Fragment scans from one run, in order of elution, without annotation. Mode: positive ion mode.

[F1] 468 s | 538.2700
'301.057','100.0'|'299.060','86.0'|'149.044','83.1'|'283.047','63.7'|'281.050','62.6'|'417.033','54.5'|'346.973','40.8'|'300.061','33.9'|'151.041','28.6'|'282.050','27.5'|'167.054','21.9'|'184.072','20.2'|'361.024','18.6'|'419.848','16.1'|'344.975','14.3'|'221.083','13.5'|'223.066','12.7'|'343.015','11.3'

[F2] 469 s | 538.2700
'521.167','100.0'|'505.144','41.6'|'520.354','19.5'|'465.174','15.5'|'283.033','14.1'|'280.997','11.1'|'493.368','7.7'|'282.005','7.4'

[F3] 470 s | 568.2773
'495.170','100.0'|'550.324','38.7'|'523.282','32.8'|'551.358','12.4'|'463.291','12.3'|'505.355','10.5'|'447.143','8.9'|'477.478','7.8'|'425.659','7.6'|'487.431','7.6'|'465.144','7.5'|'419.122','7.2'|'508.565','6.7'|'481.303','6.1'|'496.488','5.9'|'532.448','5.4'|'446.253','5.3'|'226.041','4.7'

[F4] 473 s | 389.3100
'333.093','100.0'|'330.203','41.9'|'332.119','34.6'|'312.259','30.2'|'344.126','17.9'|'329.241','16.3'|'389.307','15.9'|'144.991','15.8'|'371.173','14.7'|'85.007','13.1'|'311.227','8.6'|'146.146','6.8'|'210.227','6.6'|'326.229','6.4'|'372.127','5.3'|'209.142','5.2'|'331.250','4.9'|'192.205','4.0'

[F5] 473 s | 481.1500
'211.018','100.0'|'229.028','98.0'|'274.989','52.4'|'99.026','22.5'|'215.082','14.6'|'481.155','14.1'|'112.999','10.4'|'425.090','7.6'|'181.008','7.5'|'117.036','5.3'|'159.020','5.2'|'128.976','4.4'

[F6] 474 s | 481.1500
'274.993','100.0'|'425.078','93.2'|'228.973','65.0'|'210.966','35.9'|'463.180','18.4'|'369.258','10.0'|'309.022','7.0'|'464.158','6.6'|'387.239','5.1'

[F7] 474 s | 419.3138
'245.092','100.0'|'149.022','26.4'|'189.030','24.8'|'301.154','14.8'

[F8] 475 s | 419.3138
'275.060','100.0'|'301.088','76.7'|'127.051','51.0'|'293.116','35.4'|'245.051','25.6'|'149.006','17.6'|'265.206','14.4'|'85.098','13.4'|'401.126','13.4'|'363.194','12.3'|'356.164','7.9'|'383.266','7.4'|'358.903','6.2'|'402.140','5.5'

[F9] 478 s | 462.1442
'445.159','100.0'|'444.508','13.1'|'406.109','11.6'|'399.292','7.9'|'443.459','6.8'|'417.325','5.4'|'387.326','4.6'

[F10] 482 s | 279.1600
'204.976','100.0'|'261.131','62.7'|'243.159','29.5'|'148.992','21.8'|'209.120','14.2'|'137.091','13.4'|'151.105','12.5'|'223.207','12.2'|'195.164','12.1'|'123.094','11.5'|'165.088','9.3'|'95.058','8.2'|'179.147','8.0'|'181.133','7.4'|'191.042','5.9'|'166.978','5.6'|'109.059','5.3'|'161.155','4.8'

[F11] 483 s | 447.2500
'431.070','100.0'|'289.088','78.4'|'141.030','55.3'|'307.155','30.9'|'273.228','23.6'|'429.309','20.6'|'391.114','18.5'|'99.111','15.6'|'85.026','11.8'|'149.003','8.7'|'402.200','8.0'|'342.848','7.9'|'401.334','6.0'|'411.315','4.7'|'311.266','4.5'|'432.153','4.2'|'384.276','4.0'

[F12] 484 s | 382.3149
'103.027','100.0'|'175.030','42.8'|'337.184','33.7'|'364.302','30.6'|'365.232','19.8'|'319.173','9.0'|'322.042','8.9'|'284.288','4.2'

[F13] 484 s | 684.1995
'359.027','100.0'|'341.016','63.2'|'355.068','63.2'|'221.083','39.6'|'225.041','35.6'|'429.086','31.5'|'149.044','30.2'|'285.008','25.1'|'239.093','21.8'|'299.060','17.1'|'281.050','11.0'|'400.983','10.2'|'475.000','7.2'|'167.055','6.5'|'418.994','5.1'

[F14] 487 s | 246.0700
'203.031','100.0'|'246.074','61.8'|'186.053','13.4'|'201.016','9.2'|'158.021','7.0'

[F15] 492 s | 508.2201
'463.174','100.0'|'421.309','36.2'|'490.169','35.4'|'445.349','12.0'|'464.001','8.0'|'411.208','6.5'|'472.195','6.3'|'122.056','6.2'|'453.238','5.6'|'465.162','5.0'|'427.270','4.9'|'387.222','4.6'|'484.398','4.3'

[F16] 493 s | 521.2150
'502.798','100.0'|'447.215','51.8'|'448.352','51.0'|'368.752','37.2'|'504.563','32.6'|'423.431','29.3'|'303.228','28.4'|'399.976','27.4'|'465.233','26.1'|'477.331','25.2'|'476.323','23.6'|'512.853','19.8'|'461.416','19.2'|'111.087','17.2'|'398.293','16.5'|'458.198','15.4'|'457.348','15.2'|'123.138','15.1'

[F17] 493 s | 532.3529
'375.170','100.0'|'431.233','80.4'|'487.295','24.9'|'319.108','5.0'|'532.355','4.5'

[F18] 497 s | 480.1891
'462.243','100.0'|'463.264','77.1'|'435.149','37.5'|'417.249','31.3'|'350.234','23.6'|'339.911','22.3'|'359.182','16.2'|'195.078','12.5'|'399.262','12.3'|'444.140','12.0'|'422.228','10.3'|'472.099','10.0'|'387.385','9.8'|'420.181','9.1'|'318.057','8.7'|'213.088','8.1'|'433.399','6.9'|'245.039','6.7'

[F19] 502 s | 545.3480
'527.436','100.0'|'487.383','50.1'|'528.449','47.0'|'526.796','46.7'|'500.266','43.0'|'482.284','35.0'|'509.378','34.1'|'485.372','32.3'|'533.362','26.3'|'507.343','24.6'|'443.202','21.0'|'459.282','19.5'|'364.337','18.9'|'439.343','18.7'|'477.957','18.6'|'267.188','18.3'|'447.518','17.2'|'464.446','16.9'

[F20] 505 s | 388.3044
'343.166','100.0'|'325.175','49.3'|'329.309','39.8'|'332.190','36.2'|'371.263','34.9'|'221.206','30.0'|'163.048','24.7'|'311.261','24.3'|'370.263','23.2'|'144.983','23.1'|'209.213','17.8'|'331.187','12.2'|'85.096','9.3'|'297.181','7.9'|'307.233','7.1'|'330.311','5.7'|'328.250','4.5'|'227.159','4.5'

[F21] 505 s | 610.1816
'355.068','100.0'|'285.008','29.7'|'221.083','25.1'|'299.060','20.8'|'149.044','16.6'|'281.050','14.4'|'239.094','12.6'|'400.983','10.5'|'415.035','8.9'|'418.994','7.8'|'266.998','4.4'|'167.055','4.1'|'344.975','4.1'|'425.325','4.1'

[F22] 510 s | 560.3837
'542.373','100.0'|'515.359','45.0'|'497.258','31.1'|'543.452','28.4'|'472.752','12.3'|'525.403','9.4'|'499.389','9.3'|'473.378','7.3'|'184.023','6.6'|'417.350','6.5'|'165.054','5.6'|'502.137','5.5'|'431.219','5.2'|'360.945','5.1'|'462.401','4.8'|'544.964','4.7'|'551.817','4.6'|'541.217','4.6'

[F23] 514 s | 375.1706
'319.108','100.0'|'375.171','52.5'|'263.046','51.5'

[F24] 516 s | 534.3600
'433.239','100.0'|'489.301','92.1'|'377.177','53.4'|'432.236','44.9'|'534.360','40.5'|'376.173','40.0'|'474.868','26.2'|'488.298','13.0'|'375.171','9.5'|'492.878','8.6'|'347.920','7.0'

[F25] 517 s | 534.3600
'489.287','100.0'|'488.339','33.4'|'433.243','20.0'|'432.237','12.4'|'489.979','4.7'

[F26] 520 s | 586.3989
'487.323','100.0'|'568.304','21.0'|'526.219','19.9'|'569.448','18.8'|'523.382','13.5'|'541.260','13.5'|'431.303','10.0'|'543.165','8.7'|'545.246','8.5'|'527.411','8.1'|'488.290','6.4'|'537.599','6.0'|'505.382','5.7'|'525.217','5.3'|'541.949','5.3'|'465.280','4.9'|'528.219','4.8'

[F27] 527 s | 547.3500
'530.333','100.0'|'502.242','65.9'|'487.235','52.8'|'529.279','49.0'|'515.175','44.7'|'488.294','16.7'|'362.278','10.1'|'448.206','9.0'|'489.278','8.9'|'501.536','8.8'|'538.371','7.4'|'371.257','7.4'|'484.170','6.0'|'165.017','5.3'|'447.292','5.0'|'403.064','5.0'|'218.259','4.5'

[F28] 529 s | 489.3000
'377.177','100.0'|'376.174','60.5'|'320.112','28.4'|'321.114','25.9'|'319.108','9.9'|'375.171','8.6'|'433.240','6.7'

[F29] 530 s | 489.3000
'433.257','100.0'|'432.316','30.9'|'377.167','12.0'|'376.180','7.2'

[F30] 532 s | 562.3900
'487.222','100.0'|'517.275','72.6'|'544.501','65.2'|'545.438','27.1'|'475.318','16.5'|'502.265','9.8'|'540.293','9.5'|'499.295','9.5'|'501.278','7.4'|'503.232','7.4'|'431.274','6.6'|'231.038','6.4'|'477.544','6.2'|'555.392','6.1'|'461.127','6.0'|'441.103','5.8'|'516.591','5.5'|'506.184','5.4'

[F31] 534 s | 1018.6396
'531.307','100.0'|'532.384','75.2'|'1000.633','36.3'|'953.729','17.5'|'971.633','13.0'|'897.570','10.7'|'914.057','9.9'|'480.200','8.9'|'778.754','8.8'|'956.256','8.2'|'511.296','7.7'|'932.103','7.1'|'883.498','6.8'|'1001.360','6.6'|'895.718','6.4'|'737.419','5.7'|'862.909','5.7'|'686.380','5.1'

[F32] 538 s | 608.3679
'590.245','100.0'|'563.335','65.8'|'591.421','65.6'|'549.630','36.2'|'552.383','34.9'|'548.297','33.5'|'510.516','32.9'|'423.299','25.3'|'465.509','24.6'|'247.162','19.5'|'550.467','18.5'|'471.319','18.5'|'573.594','17.8'|'507.307','17.5'|'467.433','17.4'|'267.302','16.6'|'503.284','16.6'|'183.998','14.9'

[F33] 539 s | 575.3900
'488.283','100.0'|'487.296','46.9'|'530.481','39.6'|'557.297','37.5'|'432.374','19.6'|'558.456','16.5'|'502.233','15.6'|'512.305','14.6'|'477.433','14.5'|'529.619','10.4'|'403.249','10.1'|'533.445','10.0'|'404.350','7.8'|'313.269','7.0'|'517.444','6.9'|'546.205','6.9'|'319.352','6.3'|'445.365','5.7'

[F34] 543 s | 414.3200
'369.148','100.0'|'211.157','34.7'|'355.285','21.4'|'144.923','15.0'|'193.140','11.3'|'397.231','10.7'|'217.204','9.4'|'351.286','8.9'|'337.239','6.7'|'235.129','6.0'|'396.215','5.3'|'137.061','4.4'|'97.094','4.2'|'111.035','4.1'|'253.212','4.1'

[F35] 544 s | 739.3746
'721.337','100.0'|'641.540','93.8'|'681.259','63.3'|'531.257','38.1'|'553.532','36.5'|'545.471','35.1'|'554.532','28.9'|'497.384','23.8'|'652.650','21.9'|'677.350','20.5'|'653.881','19.9'|'682.172','19.7'|'679.235','19.2'|'666.422','19.0'|'599.520','18.2'|'722.518','16.6'|'707.499','16.5'|'591.469','15.6'

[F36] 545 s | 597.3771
'579.299','100.0'|'552.298','56.6'|'541.296','52.5'|'537.313','52.2'|'534.370','44.4'|'577.562','38.8'|'454.496','32.9'|'580.116','32.3'|'511.588','31.3'|'561.242','30.7'|'237.158','24.2'|'414.290','24.0'|'339.251','22.4'|'250.774','20.4'|'272.918','18.8'|'267.257','17.5'|'539.266','17.0'|'437.157','14.6'

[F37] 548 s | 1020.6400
'1002.588','100.0'|'1003.388','84.5'|'991.536','63.2'|'976.264','62.4'|'935.647','56.9'|'533.334','39.8'|'944.529','39.7'|'665.261','38.1'|'873.484','26.3'|'964.196','25.4'|'583.612','25.3'|'563.259','25.2'|'395.303','25.2'|'880.688','22.4'|'736.380','21.8'|'1004.116','20.5'|'900.015','20.2'|'858.692','19.1'

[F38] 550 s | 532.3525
'375.170','100.0'|'431.233','77.7'|'487.295','28.0'|'532.353','5.2'|'319.108','4.0'

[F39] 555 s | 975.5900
'488.488','100.0'|'376.185','65.0'|'487.424','56.5'|'375.250','34.7'|'957.703','32.7'|'431.303','25.9'|'489.409','25.1'|'831.244','20.7'|'432.349','17.7'|'319.237','16.1'|'944.535','16.1'|'968.215','14.9'|'433.201','13.8'|'894.260','12.6'|'919.620','12.2'|'377.015','11.3'|'945.226','10.9'|'449.333','9.5'

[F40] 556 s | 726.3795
'708.412','100.0'|'724.445','80.7'|'668.244','42.9'|'532.421','41.1'|'709.396','41.0'|'628.539','40.5'|'541.479','40.2'|'641.342','39.1'|'596.440','30.8'|'638.377','28.6'|'695.108','28.2'|'566.490','28.1'|'639.479','26.3'|'691.648','26.0'|'688.973','25.3'|'690.446','24.9'|'696.681','24.1'|'565.215','23.3'

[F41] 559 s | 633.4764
'588.298','100.0'|'615.420','25.7'|'617.516','23.9'|'565.347','18.9'|'589.278','17.7'|'616.409','12.8'|'535.349','10.3'|'543.303','8.5'|'552.211','6.8'|'570.263','6.4'|'597.199','6.1'|'551.210','5.6'|'520.279','4.8'

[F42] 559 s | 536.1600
'299.060','100.0'|'281.050','74.9'|'415.035','55.0'|'149.044','46.2'|'344.975','16.3'|'359.028','16.0'|'167.055','10.9'|'221.083','10.3'|'223.062','9.6'|'434.241','8.5'|'341.016','8.1'|'378.181','6.8'|'503.105','6.7'|'490.303','6.3'|'435.243','6.0'|'377.175','5.1'|'239.094','5.1'|'326.964','4.7'

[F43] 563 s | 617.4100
'559.393','100.0'|'545.454','20.1'|'600.355','12.3'|'599.380','10.9'|'131.066','6.9'|'519.525','4.9'|'524.397','4.7'

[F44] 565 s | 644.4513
'627.355','100.0'|'600.285','40.1'|'599.446','31.8'|'586.374','20.7'|'581.420','20.7'|'459.446','18.9'|'626.137','16.8'|'628.254','15.0'|'635.493','14.7'|'601.414','14.5'|'465.285','12.0'|'546.488','10.9'|'373.304','9.7'|'547.448','9.0'|'407.277','7.9'|'487.283','7.8'|'503.323','7.3'|'585.425','7.3'

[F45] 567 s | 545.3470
'527.468','100.0'|'307.259','29.6'|'482.441','26.6'|'351.324','25.5'|'512.945','24.4'|'403.369','20.7'|'489.036','19.0'|'371.225','17.8'|'500.263','17.3'|'301.280','17.0'|'216.021','16.1'|'517.296','15.8'|'530.288','13.5'|'385.136','12.6'|'155.102','11.8'|'341.306','11.7'|'178.057','10.3'|'139.033','9.7'

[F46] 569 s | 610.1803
'355.068','100.0'|'285.008','30.1'|'221.083','28.0'|'299.060','21.0'|'149.044','15.1'|'281.050','14.4'|'239.093','13.9'|'400.983','9.4'|'415.035','8.1'|'418.994','7.0'|'344.975','4.9'|'425.325','4.7'|'481.173','4.6'|'266.998','4.4'

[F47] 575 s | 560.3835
'543.409','100.0'|'515.304','64.1'|'487.414','55.5'|'542.454','41.7'|'525.142','25.9'|'467.398','22.1'|'497.253','18.4'|'490.527','16.4'|'403.308','16.3'|'486.309','15.5'|'209.187','14.0'|'488.356','11.5'|'145.103','10.9'|'385.185','10.8'|'462.280','10.7'|'184.935','10.3'|'503.607','9.8'|'188.027','9.2'

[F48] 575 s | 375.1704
'319.108','100.0'|'375.170','50.8'|'263.046','48.5'

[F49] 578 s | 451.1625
'395.059','100.0'|'387.130','50.5'|'433.161','49.9'|'406.230','9.1'|'331.036','4.5'

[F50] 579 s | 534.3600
'377.177','100.0'|'433.239','90.8'|'376.173','67.6'|'432.236','40.1'|'489.300','33.2'|'375.170','15.6'|'474.869','12.2'|'534.359','6.9'

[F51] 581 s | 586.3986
'487.401','100.0'|'569.494','24.4'|'526.294','17.3'|'545.363','13.0'|'431.501','12.8'|'523.381','12.0'|'541.359','11.3'|'568.497','9.1'|'542.396','8.0'|'362.312','5.9'|'528.396','5.4'|'488.404','4.4'|'527.420','4.4'|'567.531','4.3'

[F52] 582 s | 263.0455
'245.205','100.0'|'217.179','14.2'|'195.006','12.3'|'246.085','10.1'|'227.231','9.2'|'202.761','8.7'|'221.078','7.7'|'235.199','7.7'|'123.139','7.2'|'175.158','6.8'|'207.170','6.7'|'151.099','6.3'|'149.156','6.3'|'205.076','6.2'|'165.103','5.9'|'137.086','5.6'|'244.145','4.7'|'127.135','4.4'

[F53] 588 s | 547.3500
'530.447','100.0'|'529.366','67.9'|'502.395','66.1'|'487.382','24.6'|'362.323','18.9'|'488.324','16.2'|'489.296','15.1'|'501.613','9.8'|'442.382','8.4'|'515.304','7.7'|'528.729','6.4'|'538.420','6.0'|'471.143','5.4'|'503.184','5.2'|'405.240','5.2'|'491.487','5.0'|'365.337','4.4'|'484.237','4.1'

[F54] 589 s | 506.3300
'433.239','100.0'|'377.177','77.6'|'461.219','70.6'|'376.174','49.4'|'489.301','47.1'|'432.237','27.8'|'375.172','10.7'|'100.111','5.7'|'431.225','5.1'|'321.112','4.3'

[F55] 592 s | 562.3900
'517.360','100.0'|'487.576','29.5'|'499.362','24.8'|'544.405','20.9'|'545.405','17.7'|'475.278','16.3'|'433.383','14.7'|'355.896','14.2'|'549.117','13.0'|'501.966','10.5'|'488.407','9.9'|'431.462','7.8'|'481.203','7.8'|'457.445','7.6'|'489.218','6.6'|'460.298','6.5'|'432.383','5.9'|'327.336','5.8'

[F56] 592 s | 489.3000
'377.176','100.0'|'376.174','57.7'|'433.239','21.2'|'320.111','10.8'|'432.236','9.3'|'375.170','7.9'|'321.113','7.0'

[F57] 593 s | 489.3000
'433.282','100.0'|'432.314','28.8'|'377.206','10.3'|'376.194','7.0'

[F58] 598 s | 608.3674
'591.278','100.0'|'590.311','90.3'|'423.371','45.1'|'563.386','40.0'|'553.217','38.9'|'510.414','36.0'|'564.464','30.7'|'492.479','24.8'|'562.276','18.0'|'337.227','17.1'|'521.157','17.1'|'580.452','16.4'|'566.876','15.5'|'454.352','15.3'|'550.369','15.2'|'507.296','14.9'|'433.106','14.5'|'509.684','13.6'

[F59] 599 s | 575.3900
'530.313','100.0'|'488.405','36.4'|'517.206','20.2'|'557.417','20.2'|'477.404','18.2'|'432.327','12.3'|'519.206','12.2'|'487.399','11.9'|'494.285','11.2'|'533.448','9.6'|'501.326','8.0'|'502.346','7.9'|'567.504','7.5'|'292.309','6.9'|'440.480','6.9'|'255.050','6.9'|'539.058','6.5'|'353.357','6.2'

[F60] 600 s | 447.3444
'289.117','100.0'|'431.186','71.2'|'141.032','62.2'|'391.196','40.9'|'307.246','36.5'|'429.306','15.4'|'311.364','12.0'|'402.350','12.0'|'430.493','9.8'|'148.977','8.3'|'241.062','6.7'|'432.108','6.6'|'384.277','6.1'|'389.316','5.1'|'210.963','4.9'|'401.050','4.7'|'273.255','4.3'|'387.178','4.0'

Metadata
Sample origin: Mus musculus
Instrument: LTQ Orbitrap Velos
Run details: method: lipidomics LC-MS/MS positive mode, LTQ Orbitrap Velos; material: lung; time: 1 days
Title: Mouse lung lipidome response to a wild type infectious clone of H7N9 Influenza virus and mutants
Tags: omics, lipidomics, H7N9
